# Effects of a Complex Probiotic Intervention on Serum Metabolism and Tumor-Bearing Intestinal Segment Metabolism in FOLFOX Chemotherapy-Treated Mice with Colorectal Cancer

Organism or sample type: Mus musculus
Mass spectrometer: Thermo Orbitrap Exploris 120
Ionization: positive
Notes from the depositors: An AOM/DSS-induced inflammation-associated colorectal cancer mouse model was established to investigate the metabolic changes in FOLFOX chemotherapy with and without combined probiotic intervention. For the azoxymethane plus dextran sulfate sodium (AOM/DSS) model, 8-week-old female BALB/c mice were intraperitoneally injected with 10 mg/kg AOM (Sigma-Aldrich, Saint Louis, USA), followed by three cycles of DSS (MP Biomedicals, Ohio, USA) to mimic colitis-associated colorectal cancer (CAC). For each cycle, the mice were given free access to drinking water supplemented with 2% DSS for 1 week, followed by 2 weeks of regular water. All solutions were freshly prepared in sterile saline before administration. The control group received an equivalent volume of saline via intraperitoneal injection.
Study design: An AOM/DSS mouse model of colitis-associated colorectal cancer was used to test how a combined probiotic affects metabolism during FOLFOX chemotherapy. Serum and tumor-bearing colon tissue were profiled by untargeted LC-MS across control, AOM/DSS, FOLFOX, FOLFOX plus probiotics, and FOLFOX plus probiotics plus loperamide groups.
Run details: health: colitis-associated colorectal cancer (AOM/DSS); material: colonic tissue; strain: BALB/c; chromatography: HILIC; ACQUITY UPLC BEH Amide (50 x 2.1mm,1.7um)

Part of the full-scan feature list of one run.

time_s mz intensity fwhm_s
77 232.960 1.8e5 7
77 738.088 1.7e5 13
77 200.054 1.5e5 7
77 529.338 1.4e5 7
77 775.545 1.4e5 13
77 507.280 1.3e5 5
77 210.969 1.1e5 9
77 176.081 1.0e5 27
78 196.983 1.7e6 7
78 783.572 7.9e5 17
78 286.080 5.1e5 5
78 333.021 5.1e5 5
78 748.527 4.6e5 15
78 317.048 4.6e5 5
78 257.062 4.4e5 3
78 347.008 4.3e5 7
78 752.558 4.1e5 18
78 808.584 3.7e5 18
78 218.113 3.6e5 6
78 807.571 3.1e5 11
78 353.024 3.0e5 5
78 540.446 2.4e5 69
78 792.552 2.4e5 23
78 368.999 2.4e5 5
78 438.126 1.9e5 7
78 238.015 1.9e5 11
78 442.931 1.8e5 8
78 614.483 1.6e5 23
78 365.978 1.5e5 3
78 415.208 1.5e5 5
78 512.139 1.4e5 4
78 444.928 1.4e5 8
78 794.605 1.4e5 15
78 214.955 1.4e5 7
78 320.966 1.4e5 7
78 628.499 1.3e5 41
78 201.087 1.2e5 6
78 485.043 1.2e5 4
78 765.525 1.1e5 15
78 279.170 1.3e6 5
78 504.404 1.3e6 5
78 724.527 5.8e5 17
78 331.030 5.3e5 6
78 256.069 3.8e5 6
78 508.435 3.2e5 6
78 160.024 2.5e5 11
78 137.073 1.9e5 6
78 227.125 1.8e5 6
78 223.093 1.8e5 11
78 719.276 1.8e5 3
78 804.550 1.7e5 17
78 558.319 1.7e5 6
78 600.264 1.7e5 4
78 136.048 1.5e5 7
78 756.552 1.5e5 23
78 426.957 1.5e5 9
78 778.573 1.5e5 5
78 790.537 1.3e5 17
78 235.013 1.3e5 13
78 438.297 1.2e5 7
78 796.524 1.1e5 15
78 796.582 1.0e5 18
78 746.567 1.0e5 19
79 181.009 1.6e6 9
79 768.552 5.3e5 19
79 240.095 4.7e5 6
79 750.542 3.7e5 15
79 258.108 3.6e5 5
79 241.129 3.0e5 7
79 774.541 2.4e5 14
79 746.605 2.2e5 21
79 762.594 2.2e5 22
79 776.557 2.1e5 16
79 371.167 1.7e5 3
79 352.165 1.6e5 7
79 195.099 1.5e5 15
79 820.525 1.5e5 14
79 394.147 1.4e5 4
79 280.090 1.4e5 3
79 733.556 1.3e5 18
79 772.524 1.3e5 23
79 270.966 1.1e5 10
80 482.421 1.4e6 6
80 506.420 2.6e5 6
80 832.582 2.3e5 15
80 798.539 1.5e5 19
80 793.555 1.3e5 15
80 220.096 1.3e5 9
80 766.535 1.2e5 17
80 770.509 1.2e5 12
80 780.550 1.1e5 17
80 209.165 1.1e5 11
80 554.287 4.1e5 7
80 377.230 2.5e5 5
80 764.522 2.4e5 17
80 466.389 1.6e5 7
80 319.226 1.2e5 5
81 652.337 3.9e5 5
81 415.185 1.3e5 3
81 337.237 1.2e5 7
81 513.269 1.2e5 5
81 393.204 1.1e5 5
81 399.211 1.1e5 4
82 530.287 6.8e5 6
82 121.039 6.6e5 5
82 240.232 6.5e5 5
82 533.324 4.9e5 5
82 365.277 4.0e5 5
82 502.389 1.8e5 8
82 554.255 1.3e5 3
82 516.299 1.3e5 3
82 180.088 1.2e5 5
82 538.280 1.2e5 5
82 561.356 1.2e5 4
82 341.243 4.7e5 5
82 381.251 3.9e5 5
82 318.118 1.9e5 9
82 169.076 1.9e5 34
82 170.092 1.6e5 29
82 363.225 1.6e5 3
82 552.269 1.3e5 6
82 379.199 1.0e5 3
83 302.088 1.5e6 24
83 480.404 1.3e6 5
83 258.144 6.8e5 10
83 280.127 2.0e5 10
83 351.104 1.8e5 5
83 367.079 1.6e5 5
83 74.093 1.2e5 10
83 568.243 1.1e5 5
83 219.036 1.1e5 15
84 478.389 9.2e5 6
84 330.111 2.9e5 5
84 296.100 2.1e5 11
84 441.376 1.2e5 9
84 341.072 1.1e5 5
84 249.084 1.1e5 18
84 472.342 1.5e6 5
84 162.066 8.3e5 31
84 297.126 2.6e5 4
84 162.058 1.5e5 3
85 137.004 1.7e5 5
85 147.055 1.1e5 27
86 362.120 4.2e5 4
86 257.124 2.7e5 7
86 127.073 1.4e5 4
86 248.064 7.8e5 5
86 264.038 7.3e5 5
86 291.049 6.5e5 5
86 275.075 4.5e5 5
86 393.224 2.9e5 15
86 409.198 2.8e5 7
86 179.081 1.9e5 31
86 208.071 1.6e5 4
86 416.300 1.6e5 5
87 353.232 8.3e5 5
87 442.389 4.0e5 6
87 474.358 3.8e5 7
87 440.373 3.7e5 9
87 184.928 1.3e5 19
87 253.093 1.3e5 4
87 438.358 1.2e5 8
88 74.060 3.9e5 29
88 112.087 1.1e5 21
88 96.922 4.7e5 17
88 178.071 3.5e5 32
88 494.360 3.3e5 5
88 97.039 1.8e5 29
88 98.919 1.7e5 18
88 289.150 1.4e5 7
89 334.100 5.3e5 3
89 112.896 4.6e5 18
89 220.044 4.2e5 3
89 156.040 3.9e5 3
89 470.325 2.9e5 5
89 100.112 1.5e5 31
89 141.102 1.3e5 29
89 218.989 1.2e5 3
89 250.956 1.0e5 21
90 236.018 4.3e5 5
90 203.015 2.1e5 5
90 258.023 1.4e5 5
90 84.064 1.2e5 36
90 361.991 1.1e5 6
90 116.143 1.5e5 29
90 74.099 1.3e5 13
90 327.336 1.2e5 5
90 82.945 1.2e5 23
91 166.072 1.5e6 5
91 446.326 5.1e5 7
91 80.948 3.2e5 20
91 74.098 2.6e5 6
91 114.893 1.6e5 14
91 464.314 1.2e5 9
91 538.350 1.1e5 4
92 136.062 5.5e5 26
92 365.134 1.8e5 10
92 337.237 1.8e5 5
92 395.241 1.6e5 4
92 181.899 1.1e5 14
92 480.345 2.2e5 4
92 164.057 2.1e5 7
93 265.154 7.9e5 5
93 123.940 5.9e5 19
93 139.914 5.5e5 19
93 468.344 2.8e5 5
94 155.054 1.4e6 4
94 163.050 9.9e5 32
94 133.072 9.9e5 4
94 412.342 5.5e5 5
94 171.028 4.7e5 4
94 478.329 3.8e5 5
94 271.092 3.6e5 5
94 126.102 3.0e5 36
94 224.892 1.5e5 15
94 141.999 1.5e6 4
94 263.142 8.9e5 7
94 113.046 4.1e5 25
94 185.963 3.9e5 4
94 217.911 2.4e5 3
95 734.569 7.2e5 32
95 201.937 4.3e5 3
95 438.297 2.5e5 3
95 123.988 1.3e5 4
95 318.181 1.2e5 5
96 143.995 1.7e5 8
96 85.029 1.5e5 5
96 196.083 1.2e5 4
96 204.061 1.1e5 16
96 849.624 1.2e6 5
96 835.664 1.2e6 5
96 225.090 1.1e6 4
96 422.326 8.1e5 6
96 851.638 7.5e5 5
96 90.186 6.3e5 4
96 90.297 2.8e5 5
96 90.410 2.5e5 4
96 186.112 1.7e5 8
96 934.602 1.7e5 4
96 229.060 1.7e5 4
96 436.282 1.5e5 11
96 90.521 1.3e5 4
96 936.614 1.1e5 4
97 452.313 6.7e5 4
97 312.130 6.1e5 4
97 831.635 6.1e5 4
97 799.668 4.5e5 4
97 113.071 4.5e5 19
97 847.608 3.8e5 3
97 182.048 3.4e5 4
97 219.076 2.9e5 11
97 89.962 1.5e5 3
97 918.626 1.3e5 3
97 245.034 1.2e5 3
98 118.032 1.2e6 31
98 394.295 8.4e5 4
98 807.635 6.5e5 7
98 590.454 5.4e5 4
98 464.386 3.5e5 4
98 743.545 2.7e5 3
98 823.607 2.7e5 3
98 384.310 2.6e5 7
98 797.653 2.4e5 3
98 180.088 1.5e5 5
98 78.399 1.3e5 3
98 303.173 1.2e5 4
98 87.295 1.1e5 3
98 88.050 4.1e5 25
98 805.619 3.0e5 5
98 227.114 2.2e5 7
98 564.438 1.9e5 3
98 821.592 1.8e5 4
98 232.118 1.4e5 7
98 588.438 1.3e5 3
98 244.129 1.2e5 8
98 373.082 1.1e5 3
98 408.214 1.1e5 3
98 576.438 1.1e5 3
99 396.311 1.3e6 5
99 335.127 4.5e5 4
99 781.620 4.2e5 4
99 380.185 3.3e5 4
99 293.059 2.9e5 14
99 771.638 1.3e5 3
99 159.168 1.1e5 20
100 107.967 6.6e5 18
100 168.025 6.6e5 19
100 779.604 6.0e5 4
100 795.577 3.6e5 5
100 148.039 1.7e5 35
100 281.099 1.6e5 3
100 84.181 1.5e5 3
100 208.918 1.4e5 13
100 562.423 7.5e5 3
100 392.279 5.6e5 3
100 677.559 1.7e5 3
100 360.022 1.3e5 4
100 393.224 1.1e5 5
100 584.405 1.1e5 3
100 168.065 1.0e5 28
101 298.114 1.4e6 6
101 132.102 1.3e6 6
101 166.072 9.3e5 5
101 184.003 9.3e5 20
101 81.066 4.1e5 2
101 743.605 3.3e5 5
101 336.070 3.3e5 5
101 320.097 2.7e5 5
101 74.100 1.7e5 5
101 745.620 1.7e5 3
101 411.214 1.6e5 3
101 329.182 1.1e5 5
102 124.024 1.0e6 23
102 286.089 1.0e6 5
102 536.407 9.7e5 4
102 753.588 9.4e5 3
102 302.063 8.5e5 5
102 570.389 5.2e5 3
102 586.362 3.8e5 3
102 70.065 3.7e5 17
102 387.041 2.2e5 6
102 126.022 2.2e5 22
102 436.355 2.1e5 3
102 395.240 2.1e5 3
102 142.976 2.0e5 19
102 259.103 1.9e5 3
102 560.406 1.9e5 4
102 836.549 1.8e5 3
102 141.006 1.8e5 31
102 371.067 1.5e5 3
102 379.295 1.5e5 3
102 152.070 1.2e5 26
102 355.247 1.1e5 3
102 751.572 2.0e6 3
102 767.545 1.5e6 4
102 81.066 9.1e5 3
102 329.149 7.4e5 4
102 769.560 7.0e5 4
102 89.034 3.9e5 19
102 81.177 3.5e5 3
102 81.290 2.6e5 5
102 126.066 2.2e5 7
102 598.386 2.2e5 5
102 600.401 2.1e5 3
102 175.086 1.8e5 27
102 164.081 1.6e5 29
102 85.076 1.3e5 21
102 81.401 1.2e5 3
103 717.589 1.2e6 3
103 546.391 8.4e5 4
103 115.086 5.1e5 10
103 358.295 4.5e5 3
103 233.059 2.8e5 3
103 100.039 2.3e5 21
103 544.375 2.1e5 3
103 161.071 1.6e5 30
103 209.052 1.4e5 17
103 165.102 1.2e5 28
104 714.559 1.2e6 3
104 205.060 9.6e5 6
104 78.398 9.4e5 3
104 715.573 8.7e5 3
104 368.279 6.2e5 5
104 826.507 5.9e5 3
104 80.618 5.7e5 3
104 810.532 5.7e5 3
104 726.056 5.0e5 2
104 988.655 4.9e5 3
104 82.393 4.1e5 3
104 804.518 3.6e5 3
104 761.626 3.5e5 3
104 788.540 3.4e5 3
104 383.789 3.1e5 3
104 1004.626 2.8e5 3
104 371.264 2.6e5 3
104 391.777 2.6e5 4
104 842.479 2.4e5 3
104 144.032 1.6e5 10
104 225.029 1.5e5 21
104 185.021 1.1e5 22
104 532.376 1.9e6 3
104 184.073 1.2e6 5
104 542.358 1.1e6 3
104 78.063 9.8e5 3
104 558.332 6.9e5 3
104 104.992 5.9e5 31
104 199.999 5.8e5 32
104 122.081 5.5e5 35
104 148.042 3.7e5 5
104 594.351 3.5e5 3
104 785.565 2.7e5 3
104 610.325 2.4e5 3
104 152.056 2.3e5 3
104 552.343 2.1e5 3
104 416.300 2.0e5 10
104 125.107 1.9e5 25
104 175.895 1.7e5 3
104 147.114 1.5e5 5
104 824.490 1.3e5 3
104 157.974 1.1e5 15
